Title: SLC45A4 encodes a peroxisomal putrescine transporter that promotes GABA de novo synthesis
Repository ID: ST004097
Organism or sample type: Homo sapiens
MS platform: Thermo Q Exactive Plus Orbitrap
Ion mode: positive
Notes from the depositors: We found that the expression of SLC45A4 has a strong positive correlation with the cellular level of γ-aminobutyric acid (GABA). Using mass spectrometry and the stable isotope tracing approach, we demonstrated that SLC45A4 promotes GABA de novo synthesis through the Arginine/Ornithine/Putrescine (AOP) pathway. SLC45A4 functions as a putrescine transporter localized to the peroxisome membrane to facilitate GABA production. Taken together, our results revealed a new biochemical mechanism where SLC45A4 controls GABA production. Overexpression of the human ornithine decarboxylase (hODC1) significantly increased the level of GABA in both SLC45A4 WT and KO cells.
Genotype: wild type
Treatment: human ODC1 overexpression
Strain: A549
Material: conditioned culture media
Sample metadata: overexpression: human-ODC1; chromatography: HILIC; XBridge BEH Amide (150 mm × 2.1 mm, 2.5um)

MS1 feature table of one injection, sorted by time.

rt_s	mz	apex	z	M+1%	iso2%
235	203.995	4.3e4	-	-	-
235	184.057	3.9e4	-	-	-
235	222.005	1.6e5	-	-	-
235	157.974	8.8e4	-	-	-
235	239.978	3.9e4	-	-	-
236	175.001	1.4e5	-	-	-
236	176.997	6.5e4	-	-	-
237	183.062	4.5e4	-	-	-
238	214.988	5.4e4	-	-	-
238	614.939	1.0e5	-	-	-
238	569.937	1.9e5	-	-	-
238	115.062	1.3e5	-	-	-
238	535.883	1.0e5	-	-	-
238	579.908	9.3e4	-	-	-
238	588.959	4.2e4	-	-	-
238	619.882	4.1e4	-	-	-
239	176.066	4.6e4	-	-	-
239	392.288	4.5e4	-	-	-
239	302.196	5.4e4	-	-	-
239	358.162	4.4e4	-	-	-
239	258.030	4.3e4	-	-	-
240	401.207	1.2e5	1	28	-
240	335.181	6.1e4	-	-	-
240	87.100	1.8e5	-	-	-
240	134.106	8.0e4	-	-	-
240	482.405	4.1e4	-	-	-
243	89.048	7.1e4	-	-	-
243	132.150	5.4e4	-	-	-
243	120.104	4.9e4	-	-	-
244	363.118	6.2e4	-	-	-
244	220.044	3.9e4	-	-	-
244	378.129	5.2e4	-	-	-
245	94.066	4.1e4	-	-	-
246	492.317	1.2e5	1	29	-
246	121.125	5.9e4	-	-	-
248	557.917	2.1e5	-	-	-
248	597.912	1.5e5	-	-	-
248	406.280	1.5e5	1	23	-
248	614.938	1.5e5	-	-	-
248	535.883	9.8e4	-	-	-
249	459.304	3.9e4	-	-	-
250	121.040	5.1e4	-	-	-
250	250.165	4.1e4	-	-	-
250	289.293	4.7e4	-	-	-
250	388.211	4.1e4	-	-	-
252	345.231	4.2e4	-	-	-
252	306.011	3.9e4	-	-	-
253	210.185	4.0e4	-	-	-
253	415.278	4.4e4	-	-	-
253	301.056	4.3e4	-	-	-
253	597.912	1.3e5	-	-	-
254	557.916	2.0e5	1	21	-
254	578.906	1.9e5	-	-	-
254	552.910	1.7e5	-	-	-
254	569.937	1.3e5	-	-	-
254	583.896	1.2e5	-	-	-
254	614.938	1.2e5	-	-	-
254	600.922	1.1e5	-	-	-
254	523.862	7.9e4	-	-	-
254	564.890	7.2e4	-	-	-
254	526.874	6.0e4	-	-	-
254	535.883	4.9e4	-	-	-
254	182.139	5.1e4	-	-	-
254	180.095	4.3e4	-	-	-
254	399.178	1.2e5	-	-	-
254	496.304	5.6e4	-	-	-
254	242.100	5.5e4	-	-	-
254	192.138	5.0e4	-	-	-
254	446.260	4.3e4	-	-	-
255	239.089	1.1e5	-	-	-
255	191.128	3.8e4	-	-	-
255	148.114	1.2e5	-	-	-
255	131.057	4.8e4	-	-	-
255	214.253	4.1e4	-	-	-
256	385.210	9.3e4	-	-	-
256	100.051	6.0e4	-	-	-
256	106.114	5.8e4	-	-	-
256	393.266	5.1e4	-	-	-
256	130.061	5.0e4	-	-	-
256	291.253	3.8e4	-	-	-
257	104.073	1.9e5	-	-	-
257	402.233	6.8e4	-	-	-
257	317.209	6.3e4	-	-	-
257	354.264	4.4e4	-	-	-
257	113.054	4.1e4	-	-	-
257	394.301	3.9e4	-	-	-
257	353.117	1.9e5	-	-	-
257	172.058	9.2e4	-	-	-
257	375.098	4.2e4	-	-	-
258	526.874	4.9e4	-	-	-
258	192.123	6.9e4	-	-	-
259	262.113	6.3e4	-	-	-
260	128.954	1.0e5	-	-	-
260	474.291	5.3e4	-	-	-
260	252.181	3.8e4	-	-	-
260	284.295	4.0e4	-	-	-
262	114.103	2.1e5	-	-	-
262	90.092	1.4e5	-	-	-
262	537.878	1.5e5	-	-	-
262	569.937	1.0e5	-	-	-
